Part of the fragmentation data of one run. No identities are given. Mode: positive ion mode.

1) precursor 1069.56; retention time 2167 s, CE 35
{"productMz": [923.13, 922.52, 906.92, 760.86, 743.09, 742.19, 731.16, 725.09, 599.29, 584.93, 581.35, 567.09, 566.45, 441.27, 423.49, 405.48], "height": [100, 9, 7, 10, 28, 6, 10, 61, 5, 15, 27, 29, 7, 5, 25, 6]}

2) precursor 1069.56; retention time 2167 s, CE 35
{"productMz": [1051.81, 1051.13, 940.70, 924.17, 922.99, 770.61, 760.97, 743.13, 742.47, 725.25, 713.51, 599.39, 585.08, 581.39, 567.06, 424.06, 423.26, 405.34], "height": [8, 13, 6, 10, 100, 6, 13, 20, 8, 59, 6, 14, 17, 20, 26, 6, 19, 6]}

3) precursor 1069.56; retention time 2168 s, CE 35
{"productMz": [1053.46, 1036.86, 1027.44, 1025.83, 1008.63, 995.70, 986.23, 967.50, 941.59, 896.24, 878.41, 858.39, 834.66, 748.88, 583.43, 571.18, 496.34, 365.28], "height": [15, 25, 100, 21, 22, 42, 25, 50, 14, 43, 17, 14, 19, 35, 36, 29, 23, 18]}

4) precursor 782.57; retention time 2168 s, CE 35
{"productMz": [723.46, 722.35, 599.52, 598.43, 520.58, 502.41], "height": [46, 100, 9, 13, 7, 25]}

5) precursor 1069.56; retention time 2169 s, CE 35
{"productMz": [1029.17, 1024.24, 983.29, 958.62, 948.43, 923.02, 906.97, 838.91, 761.52, 743.80, 742.85, 731.22, 724.82, 675.27, 598.49, 581.23, 532.51, 423.42], "height": [27, 13, 21, 14, 29, 100, 22, 13, 13, 17, 26, 25, 97, 13, 13, 24, 18, 65]}

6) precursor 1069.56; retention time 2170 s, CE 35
{"productMz": [1053.33, 1036.39, 1027.56, 1025.83, 1023.51, 995.11, 927.68, 916.47, 901.42, 899.53, 890.37, 885.56, 806.40, 743.61, 685.65, 496.36, 389.30, 375.20], "height": [21, 9, 100, 10, 33, 12, 16, 10, 14, 9, 18, 22, 13, 16, 14, 16, 19, 10]}

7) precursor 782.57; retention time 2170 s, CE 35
{"productMz": [763.47, 723.50, 722.46, 721.34, 641.52, 599.32, 598.53, 597.83, 520.38, 502.39], "height": [7, 43, 100, 5, 7, 9, 12, 6, 10, 21]}

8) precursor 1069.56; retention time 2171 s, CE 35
{"productMz": [923.21, 922.60, 906.91, 761.20, 742.89, 731.00, 725.06, 599.19, 584.95, 581.49, 567.08, 566.44, 549.04, 441.30, 423.38, 405.56], "height": [100, 20, 6, 6, 40, 16, 70, 8, 14, 27, 33, 6, 5, 5, 32, 6]}

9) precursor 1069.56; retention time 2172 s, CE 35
{"productMz": [1051.35, 1041.64, 1023.77, 923.10, 907.65, 905.92, 897.14, 868.60, 857.40, 814.31, 743.00, 732.19, 725.27, 586.10, 582.37, 474.66, 423.32, 361.46], "height": [37, 28, 35, 100, 76, 52, 27, 24, 29, 44, 62, 57, 80, 26, 27, 31, 46, 31]}

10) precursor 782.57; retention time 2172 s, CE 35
{"productMz": [723.52, 722.39, 721.69, 641.51, 599.57, 598.55, 597.53, 520.45, 502.45, 385.38], "height": [66, 100, 16, 6, 7, 10, 6, 16, 22, 5]}

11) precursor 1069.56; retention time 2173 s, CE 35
{"productMz": [1053.47, 1027.64, 985.72, 983.96, 970.14, 923.54, 909.64, 897.53, 845.63, 805.84, 772.28, 727.42, 717.74, 673.18, 627.56, 511.10, 496.51, 391.47], "height": [100, 88, 19, 18, 14, 25, 15, 22, 13, 11, 21, 12, 17, 35, 37, 26, 15, 18]}

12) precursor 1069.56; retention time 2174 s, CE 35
{"productMz": [1052.79, 1052.17, 1026.58, 1007.84, 1006.46, 984.67, 982.92, 972.98, 926.96, 889.78, 760.90, 755.23, 728.42, 724.91, 655.53, 603.43, 567.80, 341.98], "height": [55, 94, 100, 32, 23, 87, 31, 27, 83, 60, 53, 40, 15, 19, 50, 38, 37, 24]}

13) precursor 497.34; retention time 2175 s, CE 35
{"productMz": [479.44, 478.45, 185.09, 184.07], "height": [100, 59, 27, 21]}

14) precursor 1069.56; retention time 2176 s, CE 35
{"productMz": [1026.64, 1007.76, 972.81, 965.68, 929.87, 908.27, 884.35, 883.38, 840.30, 789.34, 739.54, 716.63, 691.58, 655.37, 639.59, 557.36, 496.40, 399.66], "height": [51, 75, 43, 46, 81, 66, 76, 59, 56, 50, 55, 63, 64, 100, 40, 58, 47, 85]}

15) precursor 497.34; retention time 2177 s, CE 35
{"productMz": [479.46, 478.47, 185.09, 184.09], "height": [100, 75, 30, 24]}

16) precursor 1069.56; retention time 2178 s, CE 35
{"productMz": [1052.56, 1047.77, 1033.90, 1024.19, 1006.84, 953.29, 911.82, 885.31, 874.41, 766.62, 744.17, 725.06, 714.65, 566.78, 550.31, 534.10, 417.21, 367.82], "height": [63, 46, 58, 42, 54, 95, 52, 79, 53, 55, 100, 36, 47, 31, 52, 39, 31, 40]}

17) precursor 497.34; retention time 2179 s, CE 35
{"productMz": [479.39, 478.47, 185.07, 184.15], "height": [100, 70, 25, 28]}

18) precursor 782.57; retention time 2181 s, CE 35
{"productMz": [764.46, 725.06, 723.44, 722.46, 721.55, 683.67, 641.44, 599.69, 598.64, 597.63, 520.45, 502.35], "height": [6, 5, 36, 100, 12, 6, 16, 14, 14, 7, 6, 24]}

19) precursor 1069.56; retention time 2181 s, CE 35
{"productMz": [1052.48, 1037.66, 1023.70, 985.70, 944.38, 938.76, 934.37, 908.41, 884.42, 814.49, 777.74, 731.73, 677.17, 676.42, 645.46, 569.40, 423.62, 413.17], "height": [55, 16, 19, 32, 63, 32, 51, 70, 19, 24, 100, 17, 25, 46, 27, 85, 14, 26]}

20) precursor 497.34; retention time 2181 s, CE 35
{"productMz": [479.38, 478.40, 185.07, 184.07], "height": [100, 68, 28, 25]}

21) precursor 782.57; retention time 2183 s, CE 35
{"productMz": [757.28, 723.55, 722.54, 721.89, 709.27, 644.59, 641.68, 635.70, 599.38, 598.39, 520.43, 502.43, 461.28, 279.19], "height": [7, 82, 100, 45, 5, 5, 14, 8, 13, 12, 12, 25, 4, 4]}

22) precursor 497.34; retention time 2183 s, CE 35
{"productMz": [479.45, 478.44, 185.11, 184.07], "height": [100, 60, 25, 22]}

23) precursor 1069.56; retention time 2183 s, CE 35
{"productMz": [1064.70, 1052.69, 1048.64, 1047.77, 1026.40, 1002.06, 917.13, 880.24, 856.40, 798.36, 796.63, 748.14, 725.63, 655.41, 632.26, 583.53, 550.09, 518.60], "height": [15, 21, 61, 10, 100, 33, 12, 57, 9, 23, 19, 10, 9, 9, 16, 20, 26, 19]}

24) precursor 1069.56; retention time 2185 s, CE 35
{"productMz": [1054.84, 1050.12, 1025.57, 1024.91, 1023.17, 1015.69, 959.99, 951.43, 938.49, 931.33, 907.64, 841.75, 745.71, 743.42, 724.85, 591.33, 576.57, 567.28], "height": [55, 30, 74, 100, 29, 50, 32, 28, 35, 49, 31, 62, 37, 45, 81, 58, 33, 45]}

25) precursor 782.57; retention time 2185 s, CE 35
{"productMz": [723.49, 722.47, 721.59, 641.62, 640.96, 599.59, 598.52, 520.46, 502.46], "height": [33, 100, 15, 11, 4, 5, 6, 23, 27]}

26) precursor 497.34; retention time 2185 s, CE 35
{"productMz": [479.37, 478.39, 185.10, 184.04], "height": [100, 63, 29, 26]}

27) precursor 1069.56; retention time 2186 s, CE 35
{"productMz": [1054.73, 1052.16, 1026.44, 1011.82, 1010.67, 1008.88, 994.93, 982.74, 925.33, 837.22, 791.02, 760.48, 726.51, 725.84, 582.24, 517.27, 493.35, 390.36], "height": [66, 100, 97, 17, 36, 27, 53, 27, 33, 31, 22, 21, 51, 52, 43, 40, 31, 23]}

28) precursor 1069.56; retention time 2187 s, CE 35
{"productMz": [1038.42, 1025.47, 1024.44, 981.72, 938.10, 925.70, 923.10, 905.93, 883.46, 867.79, 795.73, 777.24, 759.39, 698.98, 695.51, 675.54, 657.75, 508.06], "height": [52, 100, 23, 77, 29, 28, 42, 43, 34, 50, 56, 22, 26, 36, 25, 16, 25, 33]}

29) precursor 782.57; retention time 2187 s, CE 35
{"productMz": [759.10, 723.45, 722.44, 720.98, 641.49, 599.62, 598.68, 520.49, 502.49], "height": [5, 52, 100, 5, 5, 8, 12, 8, 21]}

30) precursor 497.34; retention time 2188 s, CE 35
{"productMz": [479.44, 478.55, 185.08, 184.16], "height": [100, 62, 30, 23]}

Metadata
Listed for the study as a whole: Medicago truncatula, blank sample
Instrument: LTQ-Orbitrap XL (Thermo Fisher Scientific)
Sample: treatment: 15N-labeled; organism: Medicago truncatula; cultivar: Jemalong A17; tissue: shoot
Dataset: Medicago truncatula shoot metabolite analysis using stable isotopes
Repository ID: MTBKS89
